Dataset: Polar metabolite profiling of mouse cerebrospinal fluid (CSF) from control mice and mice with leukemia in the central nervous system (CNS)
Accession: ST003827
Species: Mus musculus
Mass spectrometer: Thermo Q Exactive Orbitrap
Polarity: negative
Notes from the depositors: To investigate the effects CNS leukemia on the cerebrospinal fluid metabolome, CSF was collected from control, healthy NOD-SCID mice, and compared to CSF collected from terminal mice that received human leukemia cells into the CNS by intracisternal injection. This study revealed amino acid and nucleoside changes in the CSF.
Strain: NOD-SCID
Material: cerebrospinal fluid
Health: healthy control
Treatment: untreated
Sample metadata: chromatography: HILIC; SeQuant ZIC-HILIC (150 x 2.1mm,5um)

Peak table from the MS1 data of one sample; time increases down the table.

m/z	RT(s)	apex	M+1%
290.021	698	5.7e5	-
359.074	698	4.9e5	-
405.032	698	4.6e5	-
404.029	700	2.9e6	-
365.017	700	2.4e6	-
135.025	700	1.5e6	-
153.990	700	6.5e5	-
201.041	700	6.0e5	-
127.004	701	4.3e6	-
127.999	701	1.6e6	-
339.057	701	6.9e5	-
602.988	701	6.7e5	-
264.073	701	5.7e5	-
295.031	701	5.1e5	-
292.068	703	6.8e5	-
143.035	703	1.1e6	-
323.063	703	4.6e5	-
303.036	705	4.8e6	11
313.004	705	4.3e6	7
395.028	705	3.0e6	-
273.025	705	2.4e6	9
336.026	705	2.3e6	-
305.052	705	2.0e6	13
168.981	705	1.2e6	-
343.031	705	1.1e6	-
440.999	705	9.9e5	5
297.026	705	8.0e5	-
197.996	705	7.3e5	-
265.057	705	7.2e5	-
405.048	705	6.9e5	-
235.046	705	6.8e5	-
122.025	705	6.5e5	-
300.037	705	6.5e5	-
349.078	705	5.7e5	-
290.052	705	5.3e5	-
301.057	705	4.9e5	-
257.031	705	4.9e5	-
495.044	705	4.6e5	-
353.054	706	1.1e6	5
439.035	706	7.1e5	-
295.885	706	5.4e5	-
362.994	706	2.2e6	18
257.982	706	2.0e6	-
179.020	706	1.9e6	-
275.013	706	1.8e6	-
135.056	706	1.6e6	-
417.053	706	1.2e6	14
426.938	706	1.2e6	24
409.100	706	1.2e6	14
279.053	706	1.1e6	-
379.089	706	9.7e5	-
380.053	706	8.9e5	-
140.981	706	8.3e5	-
259.984	706	6.4e5	-
237.025	706	5.6e5	-
309.064	706	5.5e5	-
100.986	706	5.3e5	-
151.994	706	4.8e5	-
160.025	706	4.6e5	-
100.988	708	3.3e6	-
381.049	708	3.2e6	12
397.044	708	3.0e6	-
406.044	708	2.4e6	15
267.036	708	2.4e6	-
443.014	708	1.8e6	-
441.051	708	1.6e6	-
409.044	708	1.6e6	13
497.060	708	1.2e6	16
337.041	708	1.2e6	-
403.053	708	1.1e6	-
367.033	708	1.0e6	-
312.008	708	9.8e5	-
481.065	708	9.0e5	17
362.085	708	8.9e5	5
383.064	708	7.9e5	-
374.998	708	6.9e5	-
423.058	708	5.9e5	-
485.060	708	5.1e5	-
396.047	709	6.3e5	-
187.025	709	4.2e6	-
377.014	709	2.2e6	10
167.045	709	2.0e6	-
424.055	709	1.5e6	-
209.040	709	6.5e5	-
408.048	709	6.2e5	-
191.037	709	5.9e5	-
233.030	709	5.4e5	-
155.035	709	5.3e5	-
453.089	709	5.2e5	-
419.069	709	4.7e5	-
336.058	711	2.6e6	-
166.975	711	2.4e6	-
263.041	711	1.8e6	-
188.020	711	1.1e6	-
306.000	711	9.0e5	-
78.959	711	5.2e5	-
416.945	712	6.0e5	-
263.022	713	3.9e6	-
304.000	713	2.4e6	-
410.991	713	7.7e5	-
323.007	713	5.8e5	-
186.965	713	5.4e5	-
418.960	714	1.9e6	15
322.972	714	4.3e6	12
128.968	714	2.5e6	-
245.011	714	2.1e6	-
309.016	714	2.1e6	13
340.983	714	1.7e6	-
222.944	714	1.5e6	-
200.953	714	1.2e6	-
262.025	714	1.1e6	-
158.010	714	9.3e5	-
197.995	714	6.9e5	-
363.069	714	6.3e5	-
88.966	714	6.2e5	-
114.984	714	4.9e5	-
204.980	716	3.5e6	-
132.995	716	3.3e6	-
233.011	716	3.3e6	-
290.948	716	2.2e6	20
364.053	716	1.9e6	-
226.932	716	1.4e6	-
235.027	716	1.3e6	-
205.036	716	1.1e6	-
338.967	716	9.9e5	-
110.970	716	9.3e5	-
89.011	716	9.2e5	-
296.026	716	9.1e5	-
203.984	716	8.2e5	-
131.999	716	7.8e5	-
361.023	716	7.7e5	-
135.025	716	5.8e5	-
178.983	716	5.7e5	-
321.009	716	5.6e5	-
299.917	717	3.1e6	23
221.939	717	2.7e6	-
278.016	717	2.3e6	13
300.914	717	2.2e6	-
88.992	717	1.8e6	-
269.015	717	1.4e6	-
154.947	717	9.9e5	-
200.965	717	8.5e5	-
232.015	717	7.4e5	-
150.952	717	7.3e5	-
144.946	717	6.8e5	-
161.026	717	6.8e5	-
276.005	717	5.5e5	-
288.037	717	5.3e5	-
376.895	719	1.4e6	24
242.031	719	1.2e6	-
335.063	719	3.0e6	-
90.992	719	2.6e6	-
277.001	719	2.3e6	10
210.973	719	1.5e6	-
261.006	719	1.3e6	-
304.012	719	1.0e6	-
149.955	719	6.6e5	-
288.950	719	6.5e5	-
202.942	719	5.4e5	-
286.002	720	6.6e5	-
88.991	721	2.1e6	-
301.021	721	1.0e6	-
285.025	721	8.7e5	-
246.062	721	6.4e5	-
403.033	721	6.2e5	-
251.005	721	5.4e5	-
154.003	721	5.3e5	-
617.155	721	4.9e5	-
363.057	721	4.9e5	-
289.001	722	9.1e5	-
362.042	722	8.9e5	-
185.009	722	5.8e5	-
153.990	722	5.4e5	-
204.999	724	2.7e6	-
219.015	724	1.0e6	-
137.035	724	6.0e5	-
213.004	724	5.7e5	-
276.036	725	4.9e6	-
363.038	725	2.8e6	-
98.967	725	2.3e6	-
306.998	725	9.7e5	-
270.992	725	8.5e5	4
243.051	725	6.7e5	-
237.014	725	6.5e5	-
153.990	725	5.5e5	-
135.024	725	5.1e5	-
304.983	727	3.1e6	11
140.967	727	8.3e5	-
197.995	727	7.1e5	-
203.020	727	7.0e5	-
364.042	727	5.1e5	-
98.956	729	2.8e6	-
236.013	729	2.5e6	-
170.010	729	1.2e6	-
379.033	729	1.1e6	-
118.942	729	1.1e6	-
197.977	729	8.5e5	-
285.988	729	8.3e5	-
254.982	729	8.0e5	-
277.040	729	7.0e5	-
408.048	729	6.7e5	-
176.917	729	5.6e5	-
314.865	729	4.7e5	8
196.924	730	2.0e6	-
391.033	730	1.8e6	12
216.910	730	1.7e6	-
492.933	730	7.7e5	22
174.041	730	7.0e5	-
131.035	730	5.3e5	-
407.028	732	3.3e6	-
294.994	732	1.6e6	-
191.013	732	8.3e5	-
231.000	732	7.8e5	-
187.008	732	6.9e5	-
409.044	733	1.9e6	21
120.067	734	5.1e6	-
142.015	734	4.9e6	-
85.030	734	3.5e6	-
212.989	734	1.8e6	-
288.987	734	1.4e6	-
406.032	734	8.0e5	-
388.034	734	7.8e5	-
153.991	734	7.2e5	-
482.962	734	6.9e5	6
154.003	734	6.0e5	-
293.997	734	5.1e5	-
408.032	734	5.0e5	-
96.970	735	5.7e6	-
221.030	735	2.8e6	12
271.010	735	9.1e5	-
191.028	735	7.5e5	-
112.012	735	7.3e5	-
320.063	735	5.2e5	-
422.039	737	1.1e6	-
449.058	737	9.9e5	-
380.084	737	8.7e5	-
154.003	737	7.6e5	-
124.017	737	6.9e5	-
193.036	737	5.3e5	-
438.034	737	4.6e5	39
318.047	738	1.0e6	-
231.015	740	3.1e6	9
367.053	740	5.8e5	-
235.046	740	4.6e5	-
306.986	741	2.3e6	12
362.994	741	1.2e6	18
257.982	741	6.0e5	-
175.025	742	2.2e6	-
197.996	742	8.9e5	-
366.069	742	7.3e5	6
157.014	742	6.7e5	-
404.029	742	6.0e5	-
244.047	743	1.5e6	-
335.027	743	6.5e5	-
388.967	743	5.4e5	-
319.031	744	4.4e6	12
249.025	744	2.1e6	-
101.024	745	3.5e6	-
215.020	745	2.3e6	-
313.005	745	2.0e6	-
310.989	745	1.9e6	-
197.978	745	8.6e5	-
315.036	745	6.0e5	-
363.077	745	4.7e5	-
497.058	745	4.7e5	-
90.971	745	4.7e5	-
362.074	746	3.2e6	-
205.036	746	2.5e6	-
270.011	746	7.1e5	-
393.068	746	5.6e5	-
338.045	748	9.2e5	-
205.055	748	6.5e5	-
313.020	748	5.6e5	-
423.079	748	5.1e5	-
237.025	750	8.9e5	-
153.991	750	8.1e5	-
321.047	750	5.9e5	-
390.069	751	1.5e6	14
453.090	751	9.1e5	-
197.009	751	7.2e5	-
239.020	751	6.3e5	-
312.008	751	4.9e5	-
352.042	751	4.8e5	-
432.127	753	1.7e6	15
203.020	753	9.1e5	-
95.980	753	8.0e5	-
421.064	753	7.7e5	-
333.047	753	7.0e5	-
382.063	753	5.1e5	-
372.972	753	4.7e5	-
277.020	753	4.7e5	-
335.063	754	3.0e6	-
273.062	754	5.8e5	-
199.991	756	1.1e6	-
197.996	756	9.1e5	-
153.991	756	8.2e5	-
151.994	756	6.2e5	-
177.004	756	5.5e5	-
375.058	758	6.8e5	6
137.036	758	5.8e5	-
96.978	758	5.3e5	-
156.001	758	5.1e5	-
155.993	759	5.8e6	-
96.970	759	5.3e6	-
125.007	759	1.1e6	-
197.978	759	1.1e6	-
122.991	759	6.3e5	-
200.986	759	6.2e5	-
278.052	759	4.6e5	-
410.095	760	5.0e5	-
154.966	761	2.7e6	-
291.036	761	1.4e6	11
362.994	761	1.2e6	16
108.992	761	1.1e6	-
275.014	761	1.1e6	-
198.986	761	9.4e5	-
257.982	761	8.8e5	-
213.004	761	8.6e5	-
110.991	761	5.1e5	-
330.047	763	2.8e6	-
108.004	763	2.5e6	-
108.000	763	1.9e6	-
360.004	763	1.7e6	13
458.903	763	1.3e6	-
197.997	763	9.2e5	-
154.004	763	8.1e5	-
270.992	764	2.3e6	-
130.999	764	1.6e6	-
136.994	764	1.4e6	-
152.989	764	1.1e6	-
153.991	764	9.4e5	-
257.031	764	9.0e5	-
125.002	764	8.8e5	-
153.991	764	7.4e5	-
135.986	764	6.2e5	-
125.995	764	6.1e5	-
345.047	764	5.5e5	-
259.046	764	5.5e5	-
287.041	764	5.3e5	-
419.048	764	5.1e5	5
372.058	765	6.4e5	-
213.982	766	3.0e6	-
461.058	766	2.1e6	-
304.032	766	1.3e6	-
197.978	766	1.1e6	-
460.901	766	7.0e5	-
286.920	766	6.8e5	-
349.042	767	2.9e6	-
387.058	767	1.3e6	16
297.026	767	1.3e6	12
201.004	767	1.2e6	-
289.021	767	1.2e6	-
317.052	767	8.2e5	-
229.959	767	8.0e5	-
352.053	767	5.4e5	-
120.067	769	5.2e6	-
144.997	769	7.5e5	-
257.982	769	5.0e5	-
219.015	771	4.1e6	9
331.031	771	1.9e6	16
295.886	771	4.8e5	-
221.031	772	7.2e5	-
449.058	772	5.0e5	22
265.020	774	6.0e5	-
134.994	775	5.0e5	-
256.955	779	6.3e5	-
257.982	780	2.1e6	-
512.956	780	1.3e6	-
259.985	780	7.6e5	-
350.976	780	5.8e5	16
120.067	780	4.5e6	-
261.025	780	1.2e6	-
278.981	780	4.7e5	-
172.025	782	1.4e6	-
216.015	784	4.9e6	8
237.008	784	1.0e6	9
248.024	787	5.8e5	-
100.040	790	2.0e6	-
235.010	792	3.3e6	-
276.073	792	5.0e5	-
320.063	792	4.9e5	-
361.042	793	2.6e6	-
271.010	793	1.1e6	-
120.067	793	5.1e6	-
239.020	793	2.7e6	13
145.098	793	2.0e6	-
301.021	793	1.2e6	-
353.037	793	6.4e5	-
257.982	793	5.3e5	-
362.994	795	1.5e6	14
219.015	795	1.3e6	-
275.013	795	1.1e6	13
197.009	795	7.9e5	-
243.015	795	7.2e5	-
372.058	798	8.6e5	-
275.041	798	1.8e6	-
231.015	800	4.5e6	-
159.030	800	3.5e6	-
117.019	800	3.3e6	-
345.047	800	7.3e5	-
